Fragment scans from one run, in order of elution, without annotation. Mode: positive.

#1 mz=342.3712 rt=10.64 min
340.3966 100
272.2950 57
256.3066 7
282.3141 7
107.9693 6
170.1924 5
198.2175 5
177.1062 5

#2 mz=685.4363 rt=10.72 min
685.4347 100
217.0439 6
385.3119 6
219.1717 5
617.4526 5
505.5755 5
323.1380 4
505.3696 4
506.3582 4
283.0263 4

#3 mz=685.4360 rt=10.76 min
685.4366 100
505.3367 16
323.1416 12
505.2999 7
165.1557 7
149.1004 6
164.9233 6
331.1763 6
475.2790 6
233.0800 6

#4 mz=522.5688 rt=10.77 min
323.3322 100
370.3736 78
328.3470 67
520.5742 56
284.3245 51
256.2649 46
296.3348 46
270.2862 46
370.4249 46
282.3132 40

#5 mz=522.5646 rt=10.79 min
522.5660 100
354.3659 12
268.3002 12
370.3658 11
520.5827 10
268.2726 10
310.3470 8
284.3358 7
131.1212 7
179.1137 7

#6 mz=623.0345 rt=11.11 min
540.0036 100
623.0301 71
620.7112 38
393.9691 31
558.0157 29
300.3233 22
477.9911 20
415.9706 19
541.0212 19
331.9573 18

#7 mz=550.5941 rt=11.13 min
550.5877 100
356.3848 55
357.3909 21
284.3315 11
296.3293 10
267.2698 9
548.6141 8
312.3617 8
281.1416 8
547.3599 7

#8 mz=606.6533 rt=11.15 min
606.6559 100
323.3294 8
324.3324 8
107.0889 8
284.2924 7
604.4619 6
123.1153 5
352.3949 5
340.3915 5
370.3630 5

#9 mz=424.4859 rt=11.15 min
424.4858 100
300.3280 11
282.3159 7
422.4688 6
349.1057 5
201.2321 4
394.4356 4
203.0466 4
117.9566 4
135.9629 4

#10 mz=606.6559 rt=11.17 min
606.6500 100
296.3299 13
284.2959 11
565.4559 9
603.4147 8
267.2680 8
352.3785 7
323.3313 6
564.4140 6
111.0633 6

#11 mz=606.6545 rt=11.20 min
606.6534 100
328.3663 15
163.1515 9
109.1071 8
352.3508 8
323.3209 8
340.4029 8
352.3932 7
368.9752 7
284.3333 7

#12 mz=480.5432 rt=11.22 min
356.3871 100
352.3582 26
357.3916 26
256.2980 20
282.3180 14
356.3443 13
353.3607 11
185.1313 9
338.3882 8
198.2273 8

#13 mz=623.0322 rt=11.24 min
539.9990 100
623.0304 92
477.9958 43
620.7061 38
300.3265 34
558.0173 31
415.9773 23
331.9465 19
541.0090 19
289.9395 19

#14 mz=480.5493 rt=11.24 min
480.5473 100
356.3891 40
357.3889 14
282.3095 10
338.3822 8
478.4620 6
352.3603 5
172.2094 5
142.1549 5
478.5310 5

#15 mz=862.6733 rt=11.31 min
862.6788 100
438.1881 4
283.0236 4
284.0053 4

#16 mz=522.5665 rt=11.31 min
522.5590 100
268.2999 13
520.5793 11
340.3580 10
300.3294 10
269.3219 8
133.1060 8
520.5535 8
107.0868 7
421.1731 7

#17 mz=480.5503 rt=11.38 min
480.5461 100
356.3878 53
328.3611 10
338.3763 10
282.3098 8
357.3950 6
277.1962 6
172.2100 6
268.2456 6
297.2714 5

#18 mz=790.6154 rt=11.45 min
722.6245 100
723.6276 54
420.2664 17
724.6279 10
421.2684 9
340.2867 5

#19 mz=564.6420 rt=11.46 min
564.6420 100
282.2787 52
310.3097 44
311.3130 10
299.3044 10
283.2833 9
327.3366 8
281.2949 7
309.3275 7
328.3511 3

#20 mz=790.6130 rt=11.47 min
722.6269 100
723.6311 47
420.2671 21
724.6279 12
421.2770 5

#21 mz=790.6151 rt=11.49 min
722.6244 100
723.6286 33
420.2730 15
724.6266 9

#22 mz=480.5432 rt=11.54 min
480.5490 100
356.3904 15
328.3636 11
256.2623 9
284.3367 7
463.5145 5
256.3062 5
338.3877 3
354.3739 3
228.2668 3

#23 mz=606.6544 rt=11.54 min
606.6518 100
267.2676 10
340.4021 9
296.3317 9
604.6746 7
284.3284 6
323.3315 6
603.4616 6
328.3582 6
161.0202 5

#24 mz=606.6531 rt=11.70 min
606.6561 100
267.2722 21
604.6633 16
296.3224 12
522.5471 7
297.3397 7
352.3914 6
299.3051 6
217.0738 6
259.0664 6

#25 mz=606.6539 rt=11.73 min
606.6529 100
267.2667 9
356.3797 6
425.4435 5
439.2033 5
298.3134 4
357.1874 4
345.1850 4
166.1609 4
352.3250 4

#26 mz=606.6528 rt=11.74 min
606.6556 100
282.3181 9
352.3925 8
220.9746 7
522.5793 6
280.3047 6
323.3311 6
310.3310 6
565.4504 6
285.2916 6

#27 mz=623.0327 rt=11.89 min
540.0074 100
623.0279 84
477.9902 38
475.9919 37
393.9741 33
300.3281 27
620.7012 24
558.0155 22
289.9354 19
415.9908 15

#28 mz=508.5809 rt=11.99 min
508.5791 100
356.3870 28
357.3929 6
338.3810 4
284.3304 3
256.3001 2
506.5610 1
340.3878 1
285.3347 1

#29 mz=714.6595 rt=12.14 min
282.2793 100
573.4908 35
264.2655 34
265.2539 25
300.2884 25
696.6450 19
575.5036 18
574.4911 17
283.2848 14
252.2688 12

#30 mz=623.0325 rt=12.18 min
623.0314 100
540.0053 89
477.9870 33
558.0146 30
393.9720 26
455.9877 23
475.9930 13
415.9717 13
620.7064 12
351.9589 11

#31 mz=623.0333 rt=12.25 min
540.0059 100
623.0341 97
558.0151 50
477.9913 45
393.9685 38
475.9936 36
455.9851 26
415.9723 18
541.0074 17
331.9519 13

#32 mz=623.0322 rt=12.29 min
540.0046 100
623.0302 98
477.9913 47
558.0159 33
455.9880 25
475.9969 24
393.9709 23
413.9761 17
415.9733 16
331.9531 15

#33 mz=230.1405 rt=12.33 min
230.1413 100
124.0879 51
149.0838 31
189.1140 21
148.0875 19
107.0623 16
118.9704 11
119.9726 8
172.0850 7
125.0910 5

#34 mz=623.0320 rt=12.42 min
540.0060 100
623.0321 81
477.9897 44
558.0167 36
475.9936 29
455.9875 26
393.9699 24
415.9728 16
413.9776 16
331.9521 15

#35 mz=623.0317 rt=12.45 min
540.0059 100
623.0319 92
477.9890 39
558.0158 34
393.9706 25
475.9922 22
455.9871 22
413.9768 16
415.9741 14
541.0084 12

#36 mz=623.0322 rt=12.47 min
540.0067 100
623.0326 98
477.9910 39
558.0163 37
475.9939 23
393.9713 22
455.9865 17
413.9769 16
541.0088 13
415.9727 11

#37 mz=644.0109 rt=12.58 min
644.0126 100
622.0222 13
250.9393 11
602.0108 9
470.9711 8
284.9173 8
472.1750 7
248.9022 7
349.1378 7
465.0661 7

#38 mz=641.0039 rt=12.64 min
602.0231 100
622.0254 17
603.0367 13
486.8866 12
540.0103 11
393.9679 10
562.6945 9
250.9288 8
488.7241 8
283.8474 7

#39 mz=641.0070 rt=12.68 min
602.0204 100
622.0168 28
603.0328 20
641.0093 19
480.7172 11
582.0090 11
393.9690 10
540.0069 10
621.0976 9
204.0023 9

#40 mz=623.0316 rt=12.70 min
623.0320 100
540.0056 91
477.9875 38
558.0165 34
393.9692 24
475.9928 22
455.9869 21
541.0082 14
413.9747 13
415.9717 13

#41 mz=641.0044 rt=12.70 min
602.0218 100
603.0327 22
582.0224 20
622.0273 20
641.0032 16
517.9993 7
448.8371 7
438.1671 7
543.4263 7
441.3849 6

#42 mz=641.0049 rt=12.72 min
602.0221 100
641.0022 15
622.0254 8
582.0156 6
540.0063 6
542.6663 6
354.9083 6
497.3181 6
518.0079 5
562.0065 5

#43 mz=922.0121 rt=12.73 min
922.0187 100
622.0347 18
761.6873 11
705.9675 10
301.1348 9
742.3440 9
565.2469 8
764.7164 8
285.9291 6
250.9693 6

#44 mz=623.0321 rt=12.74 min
540.0059 100
623.0321 96
477.9889 40
558.0164 36
475.9927 25
393.9702 23
455.9869 21
413.9768 17
415.9731 15
541.0087 12

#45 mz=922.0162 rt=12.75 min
922.0095 100
622.0382 23
705.9919 12
773.1104 7
496.4391 6
713.9125 6
275.8910 6
526.5565 6
621.9380 6
556.7181 6

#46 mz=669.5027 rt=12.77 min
622.0328 100
602.0203 26
623.0330 20
540.0006 15
477.9886 15
641.0013 13
648.9982 12
631.0251 8
250.9396 7
649.9967 6

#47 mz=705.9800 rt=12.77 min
644.0027 100
705.9799 42
602.0255 22
645.0121 14
582.0209 12
622.0224 11
499.9097 7
216.9463 6
665.9897 6
544.7006 6

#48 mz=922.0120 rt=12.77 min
922.0137 100
622.0311 18
779.3854 7
507.5793 6
727.1219 6
735.4624 6
260.9195 5
266.9086 5
838.1851 5
767.1094 5

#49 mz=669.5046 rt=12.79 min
622.0286 100
602.0318 30
623.0283 21
540.0023 19
641.0026 19
624.0389 6
648.9755 6
310.9818 6
603.0398 6
629.3652 6

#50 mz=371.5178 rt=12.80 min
247.9319 100
289.9424 61
308.9910 60
243.9372 59
271.9269 54
313.9377 53
329.9576 49
204.9733 45
265.9409 45
296.9348 42

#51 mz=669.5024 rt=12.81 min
622.0278 100
602.0255 55
623.0421 16
540.0089 12
648.9885 10
641.0051 9
603.0282 8
349.0096 8
649.5042 8
467.1680 7

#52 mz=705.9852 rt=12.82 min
644.0097 100
645.0241 30
705.9785 28
602.0164 28
622.0219 16
685.9477 8
665.9588 7
603.0140 7
463.1250 7
501.1305 7

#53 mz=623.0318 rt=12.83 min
540.0062 100
623.0311 90
477.9894 39
558.0162 32
393.9700 25
475.9931 24
455.9868 21
413.9771 17
415.9712 14
541.0084 12

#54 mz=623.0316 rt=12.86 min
540.0054 100
623.0307 99
477.9887 39
558.0162 34
393.9687 23
475.9923 21
455.9855 21
415.9716 15
541.0065 14
413.9749 13

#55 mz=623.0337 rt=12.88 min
540.0065 100
623.0320 93
477.9907 38
558.0167 35
475.9943 25
393.9707 23
455.9885 20
413.9770 16
415.9730 14
541.0107 12

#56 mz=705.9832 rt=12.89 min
644.0117 100
705.9736 34
602.0142 29
645.0105 19
582.0130 13
622.0251 13
623.0464 8
603.0302 7
657.9743 6
455.9684 5

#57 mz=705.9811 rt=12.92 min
644.0127 100
602.0264 46
705.9832 42
622.0330 18
582.0204 17
645.0190 11
448.2306 8
310.9951 7
168.0014 6
665.9651 6

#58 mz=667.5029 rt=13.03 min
622.0287 100
602.0256 32
623.0291 20
540.0114 19
621.9608 12
624.0321 10
477.9901 10
267.9560 7
657.9686 6
336.9418 6

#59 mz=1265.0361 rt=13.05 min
644.0117 100
645.0179 26
622.0273 10
898.3541 7
643.9532 7
989.6018 7
540.9916 6
558.6487 6
857.9144 6
107.9720 5

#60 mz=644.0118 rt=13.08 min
644.0109 100
602.0256 83
518.0093 15
582.0305 15
637.9761 8
455.9907 8
641.0157 8
562.0167 8
329.0062 8
354.9366 8

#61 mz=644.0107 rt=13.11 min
602.0226 100
644.0092 95
582.0239 20
603.0309 18
562.0082 16
518.0016 14
637.9687 13
269.9372 11
540.0119 9
604.0243 8

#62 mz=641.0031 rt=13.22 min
602.0239 100
540.0071 14
603.0261 11
582.0123 6
517.9940 5
246.9958 4
314.9958 4

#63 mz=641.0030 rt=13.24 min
602.0234 100
603.0272 14
582.0234 8
538.0352 4
367.0227 4

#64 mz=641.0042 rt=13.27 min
602.0209 100
603.0224 15
582.0099 12
435.9809 7
637.9639 7
518.0081 6
456.0036 6
562.0218 6
212.9245 5
601.9435 5

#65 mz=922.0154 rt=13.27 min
922.0079 100
622.0357 16
643.7763 7
644.0093 6
312.8921 6
333.0092 6
767.6158 5

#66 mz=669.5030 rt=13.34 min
622.0309 100
602.0148 24
623.0279 16
641.0061 13
624.0093 9
477.9833 7
641.4977 6
534.0662 5
630.9869 5
500.0128 5

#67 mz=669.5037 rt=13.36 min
622.0283 100
602.0201 29
623.0291 20
603.0287 11
651.0007 9
523.8235 6
337.1941 6
164.9258 6
621.9630 5
493.8084 5

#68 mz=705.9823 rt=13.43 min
644.0131 100
705.9850 68
602.0232 57
645.0118 21
582.0180 17
622.0267 10
603.0283 8
518.0133 8
685.9652 7
535.9598 6

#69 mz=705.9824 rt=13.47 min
644.0179 100
602.0263 63
705.9885 32
582.0200 14
685.9681 11
645.0299 9
454.9335 9
622.0168 9
337.2017 7
400.8663 6

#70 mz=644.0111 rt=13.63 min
644.0078 100
602.0239 93
637.9745 26
603.0253 26
455.9878 15
582.0123 12
540.0128 11
518.0015 10
519.9932 8
622.0225 8

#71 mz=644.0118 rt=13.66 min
644.0107 100
602.0204 84
456.0040 12
641.0023 10
518.0062 9
455.9747 8
397.9458 7
637.9819 7
337.2102 7
540.0042 7

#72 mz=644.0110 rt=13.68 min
644.0125 100
602.0273 86
603.0316 16
475.9932 11
582.0071 10
540.0128 10
637.9776 10
520.0123 9
204.9648 9
435.9782 9

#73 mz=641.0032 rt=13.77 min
602.0277 100
641.0034 12
538.0059 7
540.0021 6
582.0171 6
604.0388 5
603.0221 4

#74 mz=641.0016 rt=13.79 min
602.0208 100
603.0189 20
540.0162 8
582.0080 7
637.9846 5
601.9579 5
630.9990 4

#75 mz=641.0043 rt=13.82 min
602.0212 100
582.0206 19
603.0179 14
641.0042 11
518.0094 7
538.0048 7
619.9688 6
622.0389 5
637.9386 5
226.9724 5

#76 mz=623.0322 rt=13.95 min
540.0055 100
623.0320 97
477.9889 42
558.0164 35
475.9937 24
393.9703 22
455.9882 22
413.9774 16
415.9721 15
331.9535 15

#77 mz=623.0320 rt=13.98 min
540.0060 100
623.0318 90
477.9884 39
558.0160 34
393.9702 22
475.9943 21
455.9864 19
413.9775 15
415.9720 14
331.9537 12

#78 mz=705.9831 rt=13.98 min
644.0079 100
705.9849 53
602.0248 48
645.0143 20
685.9767 17
582.0140 11
603.0123 10
622.0384 9
540.0015 8
562.0251 8

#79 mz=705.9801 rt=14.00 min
644.0115 100
705.9777 77
602.0167 36
645.0145 19
603.0262 13
582.0190 12
646.0116 10
685.9777 9
471.9361 6
573.9668 5

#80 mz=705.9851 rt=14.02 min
644.0133 100
705.9886 34
602.0289 33
645.0058 13
582.0306 8
393.9602 5
637.9711 5
521.2084 5
597.9713 4
622.0242 4

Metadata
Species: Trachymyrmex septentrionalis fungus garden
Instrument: maXis
Extract: dichloromethane:methanol 2:1
Method: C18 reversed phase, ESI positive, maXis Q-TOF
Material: fungus garden
Project: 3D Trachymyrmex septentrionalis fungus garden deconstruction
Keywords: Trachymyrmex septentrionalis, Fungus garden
